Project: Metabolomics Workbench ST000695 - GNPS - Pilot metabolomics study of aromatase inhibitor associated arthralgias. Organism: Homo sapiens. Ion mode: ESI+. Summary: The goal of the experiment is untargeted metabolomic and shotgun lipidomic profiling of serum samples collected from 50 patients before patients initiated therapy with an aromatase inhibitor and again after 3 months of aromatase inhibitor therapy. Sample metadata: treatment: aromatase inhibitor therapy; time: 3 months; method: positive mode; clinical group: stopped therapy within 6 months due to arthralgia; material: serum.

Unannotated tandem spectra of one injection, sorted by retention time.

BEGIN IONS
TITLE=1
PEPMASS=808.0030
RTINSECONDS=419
184.074 479
185.076 49
786.599 803
787.602 999
788.605 296
END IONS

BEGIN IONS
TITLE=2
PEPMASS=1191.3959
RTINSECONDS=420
184.073 62
786.599 999
787.599 185
808.582 47
809.586 52
810.599 490
811.601 83
1191.384 42
END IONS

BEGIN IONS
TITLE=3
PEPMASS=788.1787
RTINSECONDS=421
125.000 41
184.073 999
185.076 275
186.077 52
END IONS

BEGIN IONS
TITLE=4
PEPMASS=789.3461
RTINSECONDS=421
184.073 999
185.076 348
186.077 211
774.599 62
786.599 69
787.068 44
END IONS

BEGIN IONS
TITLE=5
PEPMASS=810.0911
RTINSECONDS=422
184.073 999
807.995 45
END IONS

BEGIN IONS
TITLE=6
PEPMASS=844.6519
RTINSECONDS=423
184.073 115
786.596 999
844.649 142
END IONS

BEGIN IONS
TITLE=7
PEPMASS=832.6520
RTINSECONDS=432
184.073 198
649.515 252
773.505 291
774.595 999
812.610 118
END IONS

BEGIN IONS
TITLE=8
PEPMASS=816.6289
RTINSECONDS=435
184.073 365
185.076 98
186.076 84
633.522 102
757.512 505
758.568 999
END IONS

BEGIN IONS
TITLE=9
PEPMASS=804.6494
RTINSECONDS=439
184.074 168
746.604 999
804.655 217
END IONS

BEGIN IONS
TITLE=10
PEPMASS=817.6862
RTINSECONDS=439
184.073 284
759.635 999
817.681 559
END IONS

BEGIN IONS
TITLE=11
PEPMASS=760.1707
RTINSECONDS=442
184.074 999
185.077 63
END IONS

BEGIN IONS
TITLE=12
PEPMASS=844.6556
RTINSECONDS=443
184.074 176
786.640 999
END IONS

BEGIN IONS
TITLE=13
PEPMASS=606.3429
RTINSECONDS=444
215.145 139
216.147 111
223.053 343
224.057 189
271.208 263
272.210 369
279.116 999
280.120 795
297.126 151
298.129 135
335.179 578
336.182 727
494.193 166
550.255 260
END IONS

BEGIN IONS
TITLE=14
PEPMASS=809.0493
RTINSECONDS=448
184.074 893
185.076 44
624.565 101
625.507 53
625.568 498
748.559 131
749.560 883
750.568 94
762.597 59
763.597 46
784.581 93
788.614 999
789.613 322
790.622 41
END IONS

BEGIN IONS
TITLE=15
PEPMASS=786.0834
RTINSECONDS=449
184.073 999
END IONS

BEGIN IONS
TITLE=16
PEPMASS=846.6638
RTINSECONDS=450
184.074 114
788.615 999
846.663 188
END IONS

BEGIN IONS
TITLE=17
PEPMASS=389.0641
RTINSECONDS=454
116.968 259
195.036 999
371.054 199
389.066 63
END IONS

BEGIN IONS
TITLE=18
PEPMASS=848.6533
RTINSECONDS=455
184.074 145
789.615 22
790.621 172
848.651 999
END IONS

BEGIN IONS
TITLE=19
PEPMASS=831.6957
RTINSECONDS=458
184.073 330
773.649 792
831.693 999
END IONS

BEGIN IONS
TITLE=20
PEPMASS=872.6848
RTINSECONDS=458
184.073 107
814.630 999
END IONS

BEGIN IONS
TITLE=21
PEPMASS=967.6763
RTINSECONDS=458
184.073 121
773.649 999
967.676 228
END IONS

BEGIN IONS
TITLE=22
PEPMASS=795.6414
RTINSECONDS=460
184.073 26
612.568 119
736.559 230
795.630 999
END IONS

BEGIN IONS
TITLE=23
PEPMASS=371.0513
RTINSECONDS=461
59.063 112
116.970 329
159.011 87
192.896 68
195.035 807
268.264 82
268.944 77
310.967 59
310.985 121
311.004 125
329.003 189
353.040 66
354.378 89
371.054 999
END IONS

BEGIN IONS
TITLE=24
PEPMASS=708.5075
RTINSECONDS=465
439.200 51
495.264 182
551.327 228
607.391 313
651.196 31
663.453 698
667.235 194
708.506 999
END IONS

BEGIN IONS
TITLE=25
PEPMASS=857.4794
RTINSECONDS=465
184.073 176
195.036 151
799.664 999
857.478 288
END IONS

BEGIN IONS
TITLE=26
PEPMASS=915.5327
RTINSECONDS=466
59.063 44
195.036 127
253.089 324
721.505 999
915.530 68
END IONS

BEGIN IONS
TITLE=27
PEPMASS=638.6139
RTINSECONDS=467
337.271 53
338.276 123
339.283 132
340.291 137
341.294 95
603.523 999
621.534 115
END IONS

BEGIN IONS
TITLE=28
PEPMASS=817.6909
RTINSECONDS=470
184.073 197
185.078 54
186.077 47
626.583 36
638.590 12
750.560 26
750.589 21
758.563 17
758.594 11
759.569 252
799.662 18
809.638 12
813.677 12
817.690 999
END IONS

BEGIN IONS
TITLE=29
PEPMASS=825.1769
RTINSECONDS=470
184.073 999
185.077 76
652.569 66
652.599 250
653.603 140
766.542 236
776.593 267
777.592 240
809.663 59
813.678 898
814.684 901
END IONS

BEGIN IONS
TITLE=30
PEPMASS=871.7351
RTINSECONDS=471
184.073 165
813.679 999
871.732 122
END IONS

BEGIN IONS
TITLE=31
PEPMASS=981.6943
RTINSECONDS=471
184.073 139
787.665 999
981.690 212
END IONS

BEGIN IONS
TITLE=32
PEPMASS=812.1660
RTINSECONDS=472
184.073 999
626.586 117
628.588 75
652.601 120
750.576 178
751.575 161
752.577 148
776.594 163
777.591 119
787.667 630
788.672 594
809.647 927
810.653 797
812.164 427
END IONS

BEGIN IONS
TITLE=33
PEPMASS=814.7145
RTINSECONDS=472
184.074 999
185.077 252
796.675 88
812.072 53
END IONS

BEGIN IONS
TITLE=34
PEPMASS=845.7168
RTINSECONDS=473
184.074 181
787.666 999
845.718 142
END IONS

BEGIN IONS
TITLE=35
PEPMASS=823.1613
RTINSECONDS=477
184.073 613
626.581 159
640.614 121
652.592 139
653.605 158
750.578 236
764.594 177
776.587 419
777.602 242
809.647 902
809.696 78
810.653 999
813.691 85
823.157 517
END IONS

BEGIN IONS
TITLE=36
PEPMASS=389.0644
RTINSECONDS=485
116.968 265
195.037 999
371.054 202
389.065 63
END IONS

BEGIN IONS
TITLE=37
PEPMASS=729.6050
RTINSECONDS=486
59.062 387
184.072 999
195.037 56
338.287 223
393.284 80
393.302 120
577.505 145
652.445 258
664.413 260
670.488 157
671.499 314
671.541 209
712.631 215
712.663 179
END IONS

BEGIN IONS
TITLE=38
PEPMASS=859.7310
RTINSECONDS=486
184.073 154
801.680 999
859.731 129
END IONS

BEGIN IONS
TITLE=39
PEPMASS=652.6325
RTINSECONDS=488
59.064 65
195.031 11
297.279 48
311.297 42
353.270 15
355.310 19
617.500 10
617.533 202
634.627 50
635.567 75
652.631 999
END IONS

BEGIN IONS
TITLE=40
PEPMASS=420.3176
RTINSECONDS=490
129.018 315
157.013 199
162.947 143
171.144 112
185.083 273
213.077 95
217.028 102
259.155 111
313.014 108
325.040 190
329.164 262
403.229 310
411.311 173
420.319 999
END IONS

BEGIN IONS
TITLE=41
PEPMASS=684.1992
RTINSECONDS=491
147.066 30
207.031 21
221.082 45
266.999 26
281.048 27
299.072 14
324.974 14
341.019 176
355.070 156
359.029 21
429.089 267
475.004 14
489.055 17
684.200 999
END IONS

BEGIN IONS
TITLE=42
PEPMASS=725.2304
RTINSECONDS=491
59.063 153
427.011 124
427.027 41
448.996 127
578.512 96
603.030 492
621.024 999
643.498 102
643.536 432
END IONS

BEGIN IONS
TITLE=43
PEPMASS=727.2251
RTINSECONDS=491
59.064 257
472.975 124
667.025 442
668.564 147
727.218 999
END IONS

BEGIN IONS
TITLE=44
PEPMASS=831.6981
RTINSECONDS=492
184.072 103
576.507 28
640.600 75
650.640 20
651.646 177
668.651 64
669.654 408
764.596 70
773.659 30
823.664 63
831.696 999
END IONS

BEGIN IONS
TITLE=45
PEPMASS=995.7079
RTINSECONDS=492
184.073 118
801.682 999
995.712 225
END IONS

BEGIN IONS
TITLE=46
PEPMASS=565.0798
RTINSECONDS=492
195.036 219
310.997 50
329.006 142
353.038 47
371.054 999
565.076 65
END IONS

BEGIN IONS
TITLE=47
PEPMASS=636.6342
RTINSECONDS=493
59.062 129
59.074 32
337.266 46
339.284 70
339.296 46
601.517 528
618.585 84
618.611 136
618.628 42
619.296 42
619.479 94
636.638 999
END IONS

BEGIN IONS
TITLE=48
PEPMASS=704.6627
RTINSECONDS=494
59.063 113
184.074 59
185.076 15
262.254 14
264.270 6
589.557 9
627.013 10
628.596 29
628.626 6
646.602 11
669.482 7
704.664 999
END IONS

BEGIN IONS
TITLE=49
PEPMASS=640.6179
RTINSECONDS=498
195.037 49
264.263 23
282.279 31
300.288 27
339.289 101
340.289 55
341.299 101
371.059 28
604.589 51
605.542 410
622.610 396
623.311 23
623.550 35
640.618 999
END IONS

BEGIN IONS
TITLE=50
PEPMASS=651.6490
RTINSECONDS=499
59.063 104
195.038 69
309.314 11
457.307 20
569.426 15
593.461 19
593.585 44
616.529 23
633.628 15
634.589 8
634.619 12
651.646 999
END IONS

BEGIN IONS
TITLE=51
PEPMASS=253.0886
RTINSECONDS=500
59.063 408
116.968 626
134.978 51
195.036 999
253.089 121
END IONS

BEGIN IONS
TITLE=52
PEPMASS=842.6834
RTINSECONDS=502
184.074 999
185.077 97
784.581 583
824.693 100
END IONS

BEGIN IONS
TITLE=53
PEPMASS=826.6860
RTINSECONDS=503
184.074 314
654.613 139
778.603 292
815.697 999
816.700 102
END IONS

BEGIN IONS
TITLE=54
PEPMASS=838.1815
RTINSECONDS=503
654.615 676
655.619 292
778.608 999
779.608 643
838.174 145
END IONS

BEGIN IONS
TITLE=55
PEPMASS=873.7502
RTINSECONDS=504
184.074 166
815.698 999
873.750 115
END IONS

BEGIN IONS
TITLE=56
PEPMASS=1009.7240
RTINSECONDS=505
184.074 123
815.698 999
1009.721 214
END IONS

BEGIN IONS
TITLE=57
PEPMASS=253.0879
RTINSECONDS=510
59.063 411
116.969 622
134.978 55
195.036 999
253.090 98
END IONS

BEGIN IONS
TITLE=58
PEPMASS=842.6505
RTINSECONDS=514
116.967 56
184.073 538
185.077 59
195.036 999
630.619 62
784.582 194
END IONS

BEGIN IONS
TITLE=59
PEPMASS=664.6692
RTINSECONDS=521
59.063 120
262.257 54
278.286 56
279.283 93
280.294 23
552.314 43
608.385 53
628.609 38
628.650 26
629.542 31
646.640 534
647.533 89
647.674 62
664.665 999
END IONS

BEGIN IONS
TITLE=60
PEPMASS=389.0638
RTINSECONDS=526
116.968 272
195.036 999
371.053 175
389.065 80
END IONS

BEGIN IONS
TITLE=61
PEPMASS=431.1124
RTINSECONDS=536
116.970 138
134.979 44
195.036 638
237.084 999
END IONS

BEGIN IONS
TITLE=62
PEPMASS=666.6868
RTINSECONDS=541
59.064 104
195.032 25
278.286 26
279.285 32
311.294 29
369.356 60
608.624 25
621.302 50
630.649 35
631.566 64
648.650 291
649.307 48
649.635 28
666.679 999
END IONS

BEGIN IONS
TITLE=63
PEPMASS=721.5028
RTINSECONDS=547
59.063 50
184.075 19
338.282 14
397.270 23
451.228 22
580.539 96
622.643 21
634.648 36
658.651 39
676.650 16
686.603 15
686.619 28
703.682 17
721.499 999
END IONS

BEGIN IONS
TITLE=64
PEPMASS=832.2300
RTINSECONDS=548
184.072 114
221.086 48
281.051 62
341.020 36
355.070 258
415.038 40
429.090 41
503.107 38
520.438 35
577.125 25
600.507 35
649.512 72
773.501 79
832.236 999
END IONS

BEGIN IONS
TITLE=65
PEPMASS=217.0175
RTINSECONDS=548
55.056 25
83.052 30
98.977 38
111.047 73
113.058 19
115.963 30
127.075 28
133.976 34
155.070 114
157.018 19
158.015 21
173.079 82
175.988 91
217.019 999
END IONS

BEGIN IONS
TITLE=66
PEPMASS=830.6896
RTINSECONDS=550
184.073 122
519.440 103
521.458 49
543.451 13
547.473 16
573.484 16
599.508 29
601.513 19
647.502 21
771.487 9
772.570 18
813.644 9
813.676 18
830.696 999
END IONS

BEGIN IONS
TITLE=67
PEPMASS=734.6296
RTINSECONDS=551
184.072 159
313.278 37
369.353 114
395.366 24
435.346 66
437.355 134
461.365 222
463.369 55
519.436 22
547.480 46
549.467 23
575.501 530
734.629 999
END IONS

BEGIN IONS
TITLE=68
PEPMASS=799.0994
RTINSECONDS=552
217.018 564
262.252 115
411.047 999
500.484 74
587.060 66
605.074 278
780.722 330
799.106 161
END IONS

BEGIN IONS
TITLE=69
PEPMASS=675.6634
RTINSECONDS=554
360.352 441
640.627 999
675.665 108
END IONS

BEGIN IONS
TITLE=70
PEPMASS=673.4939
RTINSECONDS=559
358.341 185
638.614 999
656.618 43
END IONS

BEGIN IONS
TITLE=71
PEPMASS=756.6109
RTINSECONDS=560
184.077 55
337.242 588
355.249 163
397.295 101
416.312 43
640.608 47
696.583 999
714.588 42
721.606 56
END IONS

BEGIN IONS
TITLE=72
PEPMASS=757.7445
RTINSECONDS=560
83.087 15
100.113 304
184.074 54
337.237 107
338.244 58
355.253 38
356.253 19
398.296 20
696.582 81
697.584 294
715.604 23
722.625 15
755.332 23
757.739 999
END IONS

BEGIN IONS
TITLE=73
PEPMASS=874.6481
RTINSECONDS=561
217.018 428
680.618 999
874.649 941
END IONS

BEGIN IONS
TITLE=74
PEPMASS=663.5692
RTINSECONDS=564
149.134 20
277.226 45
295.223 134
295.248 31
369.350 295
383.146 38
383.331 43
495.262 166
551.317 19
551.340 19
551.365 29
607.384 186
645.652 74
663.565 999
END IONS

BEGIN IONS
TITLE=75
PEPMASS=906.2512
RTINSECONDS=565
184.075 23
221.084 41
281.051 28
295.100 21
341.018 42
355.068 127
415.040 14
429.086 197
589.495 19
591.503 20
651.166 15
888.808 18
889.667 14
906.257 999
END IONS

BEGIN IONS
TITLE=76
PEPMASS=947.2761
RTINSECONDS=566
59.063 71
59.072 11
184.072 29
917.049 86
947.285 999
END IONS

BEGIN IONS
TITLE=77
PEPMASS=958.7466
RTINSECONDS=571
613.479 62
623.505 37
637.479 20
645.490 28
647.503 399
649.519 240
941.726 110
958.744 999
END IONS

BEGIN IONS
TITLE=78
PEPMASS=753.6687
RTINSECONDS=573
59.062 72
362.268 17
508.409 7
559.508 28
694.511 12
735.701 8
736.624 8
753.664 999
END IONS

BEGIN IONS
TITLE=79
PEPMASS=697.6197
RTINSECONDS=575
59.064 91
319.281 9
369.356 9
370.361 18
382.350 19
568.292 46
582.524 46
662.581 136
697.622 999
END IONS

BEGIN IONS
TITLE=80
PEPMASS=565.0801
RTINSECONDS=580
195.035 234
310.998 65
329.004 124
371.054 999
565.088 94
END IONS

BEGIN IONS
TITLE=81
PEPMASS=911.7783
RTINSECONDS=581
575.499 120
576.504 228
598.491 79
599.500 491
600.506 973
601.517 519
602.521 999
604.534 70
612.461 50
614.484 53
623.503 48
624.505 104
876.718 52
894.723 521
END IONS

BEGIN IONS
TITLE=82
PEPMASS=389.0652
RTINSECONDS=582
116.968 239
195.036 999
371.052 215
389.064 73
END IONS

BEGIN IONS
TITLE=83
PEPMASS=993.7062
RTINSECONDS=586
116.969 59
195.036 999
647.505 64
648.490 68
672.500 82
848.669 52
END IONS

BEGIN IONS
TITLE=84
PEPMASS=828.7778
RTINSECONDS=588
264.268 199
507.443 154
509.453 149
530.526 159
533.456 168
535.470 133
546.518 126
561.489 334
573.479 431
587.503 124
589.516 135
810.763 999
811.672 149
828.776 847
END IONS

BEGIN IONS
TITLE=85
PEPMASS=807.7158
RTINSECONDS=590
59.063 104
184.073 37
507.445 6
510.446 6
525.542 6
624.497 8
624.560 6
748.565 12
790.672 10
807.714 999
END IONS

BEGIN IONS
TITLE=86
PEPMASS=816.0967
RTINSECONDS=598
184.074 999
185.078 66
481.430 78
509.459 60
516.511 60
518.520 197
518.541 157
543.448 186
549.475 197
575.502 105
577.515 223
758.570 341
797.690 75
798.774 337
END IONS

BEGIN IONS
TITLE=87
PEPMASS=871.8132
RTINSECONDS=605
261.222 122
571.472 131
572.475 255
573.485 668
574.488 883
575.500 634
576.503 853
597.486 540
598.489 854
599.502 324
600.504 588
602.521 125
836.719 192
854.727 999
END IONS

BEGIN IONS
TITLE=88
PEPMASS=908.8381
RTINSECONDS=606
337.271 143
561.485 442
575.498 351
587.502 999
589.516 179
597.487 353
599.498 575
601.516 404
611.500 647
623.498 308
635.508 166
649.514 326
890.827 821
891.740 666
END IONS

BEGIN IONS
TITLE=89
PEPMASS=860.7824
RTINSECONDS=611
560.477 299
561.482 588
562.489 871
563.493 999
564.505 354
565.508 396
574.488 138
575.492 192
587.492 239
600.506 474
601.507 785
602.520 383
603.523 482
843.732 707
END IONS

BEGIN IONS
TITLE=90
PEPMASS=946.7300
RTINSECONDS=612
311.236 45
339.289 85
599.500 94
601.517 999
623.503 62
625.517 482
647.501 287
649.517 231
673.518 47
929.755 283
END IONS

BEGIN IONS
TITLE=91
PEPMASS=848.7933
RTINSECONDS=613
547.471 162
548.475 546
549.482 820
550.491 999
551.493 993
573.486 184
574.491 726
575.495 950
576.506 639
577.509 753
601.518 107
602.522 471
603.526 632
831.733 317
END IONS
